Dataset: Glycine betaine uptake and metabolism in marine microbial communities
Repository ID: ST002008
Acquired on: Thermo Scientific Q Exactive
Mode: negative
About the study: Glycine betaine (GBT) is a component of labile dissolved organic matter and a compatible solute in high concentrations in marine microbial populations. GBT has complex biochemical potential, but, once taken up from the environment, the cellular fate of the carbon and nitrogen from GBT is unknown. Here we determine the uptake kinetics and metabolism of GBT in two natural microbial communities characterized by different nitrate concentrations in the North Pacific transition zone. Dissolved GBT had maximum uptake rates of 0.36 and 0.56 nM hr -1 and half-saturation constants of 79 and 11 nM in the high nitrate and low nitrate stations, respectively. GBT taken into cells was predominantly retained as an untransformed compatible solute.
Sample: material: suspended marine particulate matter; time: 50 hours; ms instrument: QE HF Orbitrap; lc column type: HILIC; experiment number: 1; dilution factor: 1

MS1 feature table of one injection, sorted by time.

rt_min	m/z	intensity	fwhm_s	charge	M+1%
10.22	96.0080	1.6e5	21	-	-
10.24	148.9610	1.9e5	36	-	-
10.25	125.0346	1.6e5	5	-	-
10.25	137.0347	1.3e5	9	-	-
10.27	180.9574	3.1e5	48	-	-
10.27	210.0591	1.2e5	9	-	-
10.29	60.8695	7.2e5	4	-	-
10.29	157.0511	3.4e5	7	-	-
10.29	159.0669	3.2e5	7	-	-
10.29	189.0775	2.2e5	6	-	-
10.29	121.0397	1.2e5	9	-	-
10.29	128.0343	9.1e4	11	-	-
10.30	123.9010	3.6e5	40	-	-
10.32	173.0816	2.7e5	14	-	-
10.32	80.9156	1.7e5	52	-	-
10.33	60.9789	3.2e5	50	-	-
10.33	238.9486	1.6e5	40	-	-
10.35	87.0076	2.1e5	19	-	-
10.35	89.0232	1.4e5	16	-	-
10.35	116.9333	1.4e5	10	-	-
10.35	72.0079	1.4e5	9	-	-
10.35	161.0454	1.2e5	17	-	-
10.36	267.0254	2.1e5	9	-	-
10.36	61.0368	1.8e5	16	-	-
10.36	267.0128	1.4e5	5	-	-
10.38	227.9557	2.1e5	16	-	-
10.38	146.0715	1.4e5	7	-	-
10.39	60.9800	2.8e5	18	-	-
10.39	74.0235	1.9e5	11	-	-
10.39	280.9056	1.1e5	12	-	-
10.42	61.9984	1.8e5	7	-	-
10.42	348.8698	1.5e5	7	-	-
10.44	61.9914	1.4e5	10	-	-
10.46	217.0481	2.1e5	18	-	-
10.47	136.0506	4.8e5	9	-	-
10.47	125.0346	2.0e5	9	-	-
10.49	227.9504	2.2e5	21	-	-
10.50	107.0239	2.4e5	7	-	-
10.50	117.0182	1.2e5	7	-	-
10.50	201.0774	1.2e5	11	-	-
10.52	348.8699	1.6e5	10	-	-
10.52	172.9761	1.4e5	43	-	-
10.53	114.9351	2.3e5	12	-	-
10.55	275.0752	2.8e5	9	-	-
10.55	76.9902	2.1e5	30	-	-
10.55	275.0624	1.7e5	9	-	-
10.56	61.0097	1.6e5	8	-	-
10.58	289.0697	2.7e5	14	-	-
10.59	87.0188	1.9e5	38	-	-
10.59	85.0283	1.4e5	27	-	-
10.59	100.0393	1.3e5	28	-	-
10.61	60.8696	6.9e5	13	-	-
10.61	378.1078	2.5e5	9	-	-
10.62	60.9567	3.5e5	47	-	-
10.64	61.0051	4.6e5	6	-	-
10.64	61.0039	4.0e5	23	-	-
10.64	84.0079	2.7e5	33	-	-
10.65	118.0400	6.5e5	4	-	-
10.65	92.0242	6.4e5	5	-	-
10.65	136.0506	5.8e5	5	-	-
10.65	171.0668	5.6e5	5	-	-
10.65	131.0353	5.6e5	5	-	-
10.65	121.0509	5.5e5	5	-	-
10.65	148.0507	5.0e5	5	-	-
10.65	130.0401	4.8e5	5	-	-
10.65	133.0510	4.2e5	8	-	-
10.65	95.0239	4.0e5	5	-	-
10.65	105.0447	3.9e5	14	-	-
10.65	186.0779	3.7e5	8	-	-
10.65	271.0043	3.4e5	10	-	-
10.65	124.0506	2.6e5	16	-	-
10.67	79.9561	3.0e5	16	-	-
10.67	80.9156	1.7e5	26	-	-
10.68	195.0506	1.4e5	14	-	-
10.68	163.9992	1.3e5	12	-	-
10.68	293.1762	1.3e5	8	-	-
10.68	291.0669	1.2e5	6	-	-
10.70	61.0266	2.5e5	5	-	-
10.70	114.9351	2.3e5	18	-	-
10.70	234.1346	2.2e5	9	-	-
10.70	125.0051	1.1e5	9	-	-
10.71	95.9790	7.5e5	21	-	-
10.71	60.9735	1.8e5	12	-	-
10.73	297.9727	4.4e5	11	-	-
10.73	194.9054	4.4e5	24	-	-
10.73	116.9334	1.1e5	8	-	-
10.74	165.0398	4.2e5	12	-	-
10.76	96.9763	5.3e5	16	-	-
10.76	174.9540	3.0e5	13	-	-
10.76	210.9313	2.0e5	8	-	-
10.76	147.0291	1.5e5	12	-	-
10.76	215.0327	1.4e5	9	-	-
10.76	310.9027	1.3e5	5	-	-
10.76	137.9396	8.7e4	7	-	-
10.78	232.9246	4.4e5	8	-	-
10.78	173.9568	4.2e5	15	-	-
10.78	174.0766	3.5e5	9	-	-
10.78	208.9343	3.3e5	16	-	-
10.78	237.1243	2.0e5	47	-	-
10.78	155.9461	1.9e5	9	-	-
10.78	74.0235	1.8e5	20	-	-
10.78	114.0185	1.7e5	30	-	-
10.78	96.9837	1.5e5	17	-	-
10.78	194.9395	1.1e5	15	-	-
10.81	134.9596	1.9e5	23	-	-
10.81	227.9541	1.8e5	19	-	-
10.84	60.8695	7.8e5	9	-	-
10.84	116.9275	7.6e5	93	-	-
10.84	128.0341	1.8e5	10	-	-
10.84	161.0451	1.3e5	31	-	-
10.87	113.0233	1.0e5	9	-	-
10.88	227.9488	2.5e5	7	-	-
10.88	125.8988	1.1e5	47	-	-
10.90	345.1308	4.5e5	11	-	-
10.91	117.9276	1.1e5	28	-	-
10.93	120.0556	6.9e5	6	-	-
10.93	121.0509	6.3e5	6	-	-
10.93	131.0353	6.1e5	8	-	-
10.93	171.0668	5.3e5	5	-	-
10.93	133.0510	5.2e5	4	-	-
10.93	118.0399	4.9e5	4	-	-
10.93	157.0511	4.8e5	4	-	-
10.93	130.0400	4.6e5	3	-	-
10.93	175.0615	4.0e5	7	-	-
10.93	147.0668	3.9e5	6	-	-
10.93	189.0767	3.6e5	6	-	-
10.93	254.6977	1.3e5	6	-	-
10.93	171.1384	1.3e5	6	-	-
10.96	227.9516	2.5e5	22	-	-
10.96	172.9761	2.2e5	18	-	-
10.96	112.9981	2.1e5	36	-	-
10.96	249.9703	2.1e5	180	-	-
10.98	337.9064	5.7e5	119	-	-
10.98	166.0220	4.7e5	14	-	-
10.98	129.0911	1.4e5	19	-	-
10.99	138.0186	1.4e5	5	-	-
11.01	61.0270	3.4e5	31	-	-
11.01	60.9785	3.2e5	22	-	-
11.02	88.0028	1.5e5	44	-	-
11.04	61.0169	6.7e5	8	-	-
11.04	404.5591	1.7e5	14	-	-
11.04	61.0368	1.6e5	6	-	-
11.04	214.9333	1.3e5	8	-	-
11.06	180.9574	3.6e5	48	-	-
11.06	114.9351	2.7e5	25	-	-
11.06	162.9593	1.5e5	18	-	-
11.06	117.0182	1.0e5	17	-	-
11.10	156.9424	2.7e5	28	-	-
11.10	89.0232	1.5e5	38	-	-
11.12	102.0549	1.5e5	24	-	-
11.13	238.9486	2.1e5	20	-	-
11.15	80.9156	1.2e5	7	-	-
11.15	198.9555	9.7e4	6	-	-
11.16	118.0400	4.8e5	10	-	-
11.16	148.0508	4.6e5	13	-	-
11.16	140.9646	3.6e5	46	-	-
11.16	246.9300	2.1e5	64	-	-
11.16	280.9058	1.8e5	16	-	-
11.16	222.9146	1.7e5	18	-	-
11.16	404.5594	1.3e5	5	-	-
11.18	293.1762	1.3e5	22	-	-
11.20	60.8695	6.9e5	4	-	-
11.20	188.9538	1.5e5	24	-	-
11.20	128.0342	1.1e5	9	-	-
11.21	60.9668	6.8e5	8	-	-
11.21	91.0581	3.8e5	14	-	-
11.21	60.9569	3.3e5	17	-	-
11.21	88.0392	2.8e5	21	-	-
11.21	105.9348	9.4e4	12	-	-
11.21	100.0029	7.3e4	5	-	-
11.23	120.0556	4.8e5	9	-	-
11.23	157.0511	4.5e5	10	-	-
11.23	131.0354	4.1e5	9	-	-
11.23	147.0667	1.5e5	11	-	-
11.24	91.0290	6.3e5	5	-	-
11.24	99.0189	1.9e5	19	-	-
11.24	110.0348	1.8e5	9	-	-
11.24	138.0187	1.6e5	11	-	-
11.24	199.1697	9.2e4	6	-	-
11.27	165.0398	1.2e5	16	-	-
11.27	154.9466	1.1e5	6	-	-
11.28	72.9919	2.0e5	27	-	-
11.30	147.0290	1.7e5	12	-	-
11.30	195.0506	1.4e5	17	-	-
11.30	250.1296	1.2e5	7	-	-
11.31	312.1303	7.2e5	12	-	-
11.33	60.9788	2.7e5	25	-	-
11.33	191.0557	2.1e5	10	-	-
11.33	267.0724	1.7e5	22	-	-
11.33	101.0233	1.6e5	54	-	-
11.33	87.0188	1.5e5	10	-	-
11.35	115.0390	2.2e5	20	-	-
11.36	141.0007	1.3e5	8	-	-
11.37	339.9045	3.0e5	13	-	-
11.39	118.0400	3.9e5	4	-	-
11.39	74.0235	1.9e5	19	-	-
11.40	61.0269	3.0e5	27	-	-
11.40	243.0987	2.9e5	11	-	-
11.42	148.9610	2.2e5	35	-	-
11.43	114.9351	2.3e5	22	-	-
